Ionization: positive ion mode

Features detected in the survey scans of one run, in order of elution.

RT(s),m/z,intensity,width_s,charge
712,153.130,1.2e1,13,-
712,128.034,1.0e1,15,-
712,146.953,8.1e0,13,-
713,284.903,1.5e1,12,-
713,281.049,1.1e1,13,-
713,259.856,7.1e0,8,-
713,100.249,6.1e0,10,-
713,202.426,4.1e0,6,-
714,267.890,1.3e1,11,-
714,242.882,1.2e1,6,-
714,306.885,1.1e1,16,-
714,617.470,8.1e0,10,-
715,131.970,5.1e0,12,-
716,149.932,1.6e1,9,-
716,109.968,1.3e1,26,-
716,161.967,9.1e0,8,-
717,367.790,6.1e0,7,-
718,112.518,1.8e1,6,-
718,102.008,1.3e1,23,-
718,254.855,8.2e0,8,-
718,106.518,5.1e0,6,-
719,108.962,1.5e1,30,-
719,171.148,7.1e0,11,-
720,572.434,2.6e1,8,-
720,144.971,1.7e1,9,-
721,102.093,1.6e1,6,-
721,106.908,1.0e1,23,-
722,179.070,1.0e1,14,-
723,410.344,1.7e1,11,-
723,147.934,1.5e1,10,-
723,293.881,1.3e1,6,-
723,101.260,6.1e0,5,-
724,467.369,1.4e1,6,-
724,158.002,7.1e0,4,-
725,335.277,2.3e1,8,-
725,149.935,2.0e1,10,-
725,250.865,2.0e1,8,-
725,184.923,2.0e1,10,-
725,313.908,1.9e1,21,-
725,297.079,1.8e1,17,-
